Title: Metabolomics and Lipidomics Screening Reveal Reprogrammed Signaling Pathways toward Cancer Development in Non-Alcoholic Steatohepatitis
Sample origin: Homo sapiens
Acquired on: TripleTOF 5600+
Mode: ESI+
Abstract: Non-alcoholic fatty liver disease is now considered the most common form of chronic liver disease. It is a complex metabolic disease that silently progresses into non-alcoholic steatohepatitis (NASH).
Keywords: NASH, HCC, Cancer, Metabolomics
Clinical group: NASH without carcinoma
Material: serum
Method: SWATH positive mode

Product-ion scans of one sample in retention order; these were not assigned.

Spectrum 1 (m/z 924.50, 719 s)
# top
900.5611, 902.3717, 902.5311, 904.4806, 904.7774, 908.6957, 910.2421, 911.5162, 911.7845, 915.4534, 918.3740, 919.1012, 919.2710, 921.5083

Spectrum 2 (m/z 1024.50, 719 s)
# top
965.9445, 1000.8015, 1001.6295, 1003.3585, 1006.4625, 1008.8158, 1009.1473, 1012.6541, 1013.2468, 1015.1312, 1016.4449, 1017.0573, 1017.1953, 1018.1216

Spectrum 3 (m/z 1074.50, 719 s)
# top
274.0907, 1052.0640, 1054.4879
# high
204.0888, 292.0996, 1055.3090, 1056.2798, 1056.5103, 1057.0448, 1057.2869, 1058.6730, 1061.5142, 1069.8721, 1072.7369

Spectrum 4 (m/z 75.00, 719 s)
# top
59.0483
# high
69.0433
# mid
53.0025, 53.0388, 60.0529, 60.0813, 61.0383, 72.0434
# low
56.0498, 58.0630, 58.8735, 65.0380, 73.0607

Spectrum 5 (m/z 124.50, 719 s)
# top
58.0659, 118.0870
# high
59.0497, 65.0396, 73.0641
# mid
59.0722, 77.0397, 79.0552, 84.0832, 107.0729, 109.0151, 114.0870, 119.0885, 121.0294

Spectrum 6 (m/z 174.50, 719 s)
# top
167.9943
# high
149.0251, 162.1154
# mid
59.0520, 105.0726, 124.0224, 135.0150, 135.0451, 142.9931, 150.0271, 163.0374, 168.9992, 169.9910, 170.0982

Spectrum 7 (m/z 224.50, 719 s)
# top
149.0240, 205.1569
# high
133.1002, 159.0642, 165.1266, 203.0637, 206.1635, 217.1057, 220.1823
# mid
91.0545, 165.0566, 193.1210, 207.1645, 219.1776

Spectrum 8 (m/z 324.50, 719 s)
# top
283.1059, 314.2299, 315.1322
# high
85.0299, 215.1161, 241.0991, 255.1183, 297.1234
# mid
112.8951, 201.0524, 240.0925, 269.1294, 315.2313, 316.1389

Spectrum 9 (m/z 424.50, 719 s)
# top
409.1927, 414.2987
# high
295.1000, 411.1833, 412.2866, 415.3010
# mid
207.0350, 221.0840, 339.2625, 385.3077, 402.2713, 403.3108, 413.2239, 414.1497

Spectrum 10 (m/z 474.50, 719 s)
# top
341.0167, 429.0896, 445.1198
# high
147.0654, 207.0328, 221.0809, 342.0183, 369.1233, 430.0935, 446.1225, 455.2278, 459.1739, 461.1890, 462.1577

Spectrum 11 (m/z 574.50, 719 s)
# top
355.2662, 373.2749, 385.3145, 551.2059, 557.2459, 563.2853, 564.3583
# high
374.2714, 551.3818, 555.2548, 561.3311, 564.2809, 570.3002, 571.2801

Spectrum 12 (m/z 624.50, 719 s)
# top
355.0706, 385.3098, 430.2961, 610.1832, 615.3704
# high
355.2631, 403.3189, 431.2995, 597.3630, 606.3105, 611.1896, 612.1887, 613.3506, 618.3831

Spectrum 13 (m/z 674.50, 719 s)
# top
653.3329
# high
654.3362, 655.3287, 662.2960, 663.2935
# mid
429.0981, 477.3003, 529.2108, 651.3312, 652.3217, 656.3445, 657.3461, 661.2597, 664.3146

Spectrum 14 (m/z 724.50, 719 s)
# top
515.0983, 705.2296, 721.2153
# high
177.0860, 683.1864, 705.1450, 707.3157, 711.3348, 717.3593, 718.3149, 720.1810, 721.3506, 722.2147, 722.3429

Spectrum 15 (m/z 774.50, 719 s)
# top
751.1919, 752.3220, 757.3953, 758.2308, 758.5622, 759.2197, 759.5379, 760.2155, 766.3681, 767.3555, 770.4553
# high
751.3020, 751.5179, 771.3665

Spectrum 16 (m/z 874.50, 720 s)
# top
274.0972, 850.4664, 855.2172, 855.4706, 860.4475, 865.4614, 870.4707, 872.4497
# high
850.5778, 855.3475, 860.3379, 861.3886, 866.4214, 867.5380

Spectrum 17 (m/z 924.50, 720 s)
# top
902.5581, 903.4832, 908.2463, 908.4330, 909.5090, 911.4780, 912.1359, 912.5946, 913.1208, 915.4780, 917.4770
# high
904.5681, 905.4387, 910.5707

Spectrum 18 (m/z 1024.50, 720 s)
# top
996.0142, 1000.5543, 1001.6051, 1003.9684, 1004.3154, 1005.9531, 1006.6274, 1009.4830, 1010.3132, 1011.9603, 1012.6212, 1016.5691, 1018.5065, 1021.3898

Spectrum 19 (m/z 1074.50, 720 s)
# top
274.0889
# high
292.1002, 1052.2837, 1052.5038, 1056.5140, 1057.0601, 1057.2852, 1059.0638, 1061.6090, 1065.5344, 1066.5042, 1069.2592, 1072.5601, 1072.5964

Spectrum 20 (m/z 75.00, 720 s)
# top
59.0490
# mid
53.0030, 60.0490, 60.0795, 61.0374, 65.0396, 69.0422, 72.0820
# low
53.0381, 57.0680, 62.0189, 63.9996, 68.0532, 70.0616

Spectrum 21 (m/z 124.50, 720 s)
# top
58.0664, 118.0872
# high
59.0496, 121.0299
# mid
59.0749, 65.0396, 72.0820, 73.0654, 77.0390, 84.9637, 91.0552, 93.0650, 114.0928, 122.0937

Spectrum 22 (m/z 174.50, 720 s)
# top
167.9941
# high
135.0155, 136.0239, 149.0242
# mid
65.0381, 67.0538, 93.0696, 107.0482, 127.0569, 133.0655, 135.0452, 142.9931, 163.0408, 170.0999

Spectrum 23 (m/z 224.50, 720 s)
# top
149.0227, 205.1566
# high
145.1006, 159.0684, 161.0951, 165.0558, 193.1221, 201.1282, 204.1008, 206.1627, 215.1182, 217.1044, 219.1750, 220.1817

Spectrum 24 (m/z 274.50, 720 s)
# top
149.0238
# mid
120.0436, 146.0238, 150.0276, 205.0847, 261.0907
# low
57.0712, 112.8948, 114.0566, 121.0293, 179.0696, 195.1047, 239.1429, 270.2782

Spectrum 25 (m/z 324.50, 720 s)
# top
283.1093, 314.2368, 315.1361
# high
85.0296, 201.0547, 215.1218, 241.0983, 255.1130, 269.1303, 315.2401, 316.1413
# mid
219.1793, 240.0992, 284.1151

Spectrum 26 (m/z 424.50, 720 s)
# top
409.1963, 414.2989
# high
207.0320, 221.0859, 295.1063, 339.2662, 385.3091, 410.2015, 415.3006
# mid
321.2583, 355.2582, 403.3171, 413.1310, 413.2863

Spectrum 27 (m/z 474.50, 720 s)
# top
207.0333, 341.0168, 429.0866, 445.1176, 453.2041, 470.2688
# high
147.0655, 221.0827, 281.0493, 342.0188, 369.1232, 446.1225, 459.1727, 472.2683

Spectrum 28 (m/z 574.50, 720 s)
# top
355.2690, 373.2829, 385.3115, 561.3430, 563.2906, 565.2568
# high
197.0883, 551.2211, 551.3656, 553.2308, 559.2741, 562.3536, 566.3107, 572.3153

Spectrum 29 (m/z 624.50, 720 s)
# top
355.0724, 385.3118, 430.2946, 431.2947, 610.1868, 611.1814
# high
403.3214, 439.3441, 579.3501, 607.3033, 612.1879, 613.3613, 615.3773, 619.4886

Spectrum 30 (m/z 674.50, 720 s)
# top
653.3311
# high
651.3190, 654.3362, 662.2924
# mid
429.0955, 477.2999, 655.3337, 656.3443, 661.2499, 663.3016, 664.3047, 667.3261, 668.2759, 672.2852

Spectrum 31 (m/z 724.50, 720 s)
# top
713.3478, 720.4141, 721.2149, 722.2110
# high
632.3059, 701.3572, 707.3291, 711.3254, 712.3387, 715.2991, 717.2628, 718.2673, 722.3682, 722.4265

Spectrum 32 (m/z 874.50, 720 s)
# top
274.0938, 850.4659, 850.7206, 855.2169, 855.3507, 855.4674, 860.3384, 860.4761, 860.9761, 863.4550, 865.4744, 865.5950, 867.4484, 872.4506

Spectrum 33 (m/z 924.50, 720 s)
# top
904.6785, 906.4638, 908.2498, 908.9918, 910.9583, 911.5028, 911.6862, 913.2545, 915.0422, 916.5825, 917.1309, 919.4437, 919.7901, 920.2083

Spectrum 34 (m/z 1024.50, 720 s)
# top
994.8423, 1001.8378, 1005.5488, 1006.4782, 1006.8154, 1009.5170, 1010.7985, 1011.7382, 1013.4031, 1013.6265, 1016.0403, 1017.4579, 1018.5059, 1022.7585

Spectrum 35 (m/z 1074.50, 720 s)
# top
274.0912, 292.1049, 1052.0754, 1053.5309, 1056.7780, 1072.9548
# high
1056.0675, 1057.5402, 1060.6376, 1061.5138, 1062.9877, 1066.4998, 1069.5514, 1069.8373

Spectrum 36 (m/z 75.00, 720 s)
# top
59.0501
# high
61.0407
# mid
53.0035, 58.0681, 60.0493, 60.0825, 65.0393, 69.0448, 70.0648
# low
53.0392, 67.0548, 72.0428

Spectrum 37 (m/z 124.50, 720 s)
# top
58.0665, 59.0503, 118.0863
# high
65.0393, 73.0649
# mid
59.0714, 61.0304, 67.0554, 70.0669, 79.0568, 91.0541, 94.0645, 121.0308, 121.0763

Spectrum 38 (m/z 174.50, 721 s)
# top
149.0225, 167.9929
# high
135.0136, 135.1085, 162.1146
# mid
73.0637, 91.0541, 93.0629, 105.0686, 107.0858, 117.0679, 160.1171, 163.0387, 167.1046

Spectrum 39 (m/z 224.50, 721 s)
# top
149.0212, 205.1575
# high
69.0701, 73.0633, 79.0554, 91.0548, 121.0644, 129.0654, 159.0625, 165.0529, 211.1310, 214.0875, 217.1105, 220.1822

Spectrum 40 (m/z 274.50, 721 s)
# top
149.0233
# mid
146.0235, 150.0269, 261.0871
# low
57.0685, 116.0698, 120.0443, 121.0294, 152.0684, 179.0661, 201.0461, 205.0862, 254.1952, 270.2830

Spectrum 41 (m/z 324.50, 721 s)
# top
283.1111, 314.2368, 315.1360
# high
215.1205, 241.0980, 255.1135, 284.1142, 316.1388
# mid
85.0281, 201.0568, 219.1778, 269.1317, 297.1290, 317.1241

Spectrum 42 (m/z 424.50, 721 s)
# top
409.1979, 414.3018
# high
207.0336, 339.2721, 402.2909, 403.3221
# mid
112.8958, 213.1624, 237.1532, 255.2075, 321.2631, 385.3156, 415.3082, 422.2996

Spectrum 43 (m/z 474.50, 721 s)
# top
341.0164, 429.0925, 445.1237, 446.1252
# high
147.0649, 207.0317, 221.0862, 430.0888, 431.0895, 453.2146, 459.2678, 461.1700, 463.2378, 470.2621

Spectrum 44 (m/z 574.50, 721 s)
# top
355.2649, 373.2737
# high
385.3041, 470.2739, 551.2325, 551.3624, 552.1992, 555.3440, 557.2889, 559.4771, 561.3399, 562.3235, 563.2999, 572.2644

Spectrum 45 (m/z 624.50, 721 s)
# top
355.0691, 385.3125, 430.2936, 610.1808, 611.1786, 612.1785
# high
403.3174, 431.2920, 461.3213, 607.3022, 608.3454, 613.3405, 615.3807, 616.3664

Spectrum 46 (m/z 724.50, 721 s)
# top
515.1028, 721.2047
# high
691.2960, 701.2476, 701.3577, 703.2522, 705.3641, 707.3412, 710.3782, 712.2619, 714.3433, 717.3576, 720.2703, 722.2114

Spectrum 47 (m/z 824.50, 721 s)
# top
804.8176, 807.4080, 810.1939, 815.0822, 815.2021, 815.4420, 816.4648, 819.4005, 820.2090, 820.3309, 820.4604, 822.5280

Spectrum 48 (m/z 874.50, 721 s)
# top
274.0938, 850.6026, 855.2146, 855.4613, 857.3354, 857.6174, 860.4735, 862.4685, 864.5358, 865.3630, 865.5934, 866.4968, 867.8594, 872.5168

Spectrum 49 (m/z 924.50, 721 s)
# top
906.5552, 910.5610, 914.2433, 918.3430, 920.0705
# high
694.3567, 902.4094, 902.8801, 911.5559, 914.5630, 918.5978, 920.3640, 920.8089, 921.4916

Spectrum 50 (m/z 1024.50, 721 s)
# top
274.0930, 994.5510, 1001.0832, 1003.5906, 1005.2158, 1005.5154, 1006.1312, 1008.4846, 1012.8835, 1013.3640, 1014.5865, 1015.5552, 1019.2380
# high
1001.3127

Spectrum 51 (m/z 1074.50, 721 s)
# top
274.0946, 1052.5206, 1056.8544, 1057.2924, 1057.5490, 1067.5264
# high
292.1060, 1052.1832, 1055.5337, 1056.7290, 1057.8070, 1059.2939, 1072.9406, 1074.5083

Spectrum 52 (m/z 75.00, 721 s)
# top
59.0500
# mid
53.0019, 56.0516, 57.0498, 60.0548, 61.0386, 65.0368, 69.0459, 70.0654, 72.0805
# low
53.0384, 58.0352, 72.0452

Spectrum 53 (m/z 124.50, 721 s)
# top
58.0664, 59.0502, 118.0870
# high
59.0728, 65.0387, 72.0830, 120.0791
# mid
70.0665, 73.0653, 77.0402, 79.0554, 84.9585, 91.0526, 121.0271

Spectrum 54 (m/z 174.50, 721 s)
# top
149.0238, 167.9925
# high
73.0647, 84.9584, 92.0504, 105.0696, 114.9627, 123.1166, 135.0146, 135.0406, 142.9929, 155.1095, 163.0397, 171.0229

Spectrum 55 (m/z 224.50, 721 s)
# top
149.0216, 205.1591
# high
91.0546, 119.0840, 129.0703, 147.1139, 159.0669, 165.0543, 177.0566, 177.1295, 214.0890, 219.1746, 220.1820, 221.1533

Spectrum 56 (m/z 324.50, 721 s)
# top
283.1103, 314.2340, 315.1369
# high
241.0984, 255.1153, 316.1386
# mid
85.0287, 201.0600, 215.1167, 301.1521, 311.1320, 315.2392, 317.1259, 321.1349

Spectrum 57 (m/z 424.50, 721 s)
# top
409.1977, 414.3008
# high
415.3039
# mid
207.0327, 221.0838, 225.1719, 295.1050, 337.2481, 339.2683, 355.2680, 385.3050, 411.1956, 412.2983, 415.2545

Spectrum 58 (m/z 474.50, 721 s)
# top
341.0170, 429.0925, 445.1230
# high
147.0682, 281.0532, 342.0261, 369.1238, 414.3014, 430.0946, 446.1266, 447.1162, 453.2060, 465.3365, 468.2162

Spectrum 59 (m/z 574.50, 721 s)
# top
355.2640, 373.2736
# high
374.2776, 385.3100, 391.2859, 555.2629, 561.2929, 561.3395, 563.2881, 569.2943
# mid
356.2684, 357.2812, 557.2806, 559.3763

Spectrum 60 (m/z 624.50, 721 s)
# top
355.0653, 385.3100, 430.2922, 610.1785, 611.1830, 612.1837, 613.3587, 615.3623
# high
403.3164, 431.2940, 597.3501, 607.2874, 618.3846, 619.4886
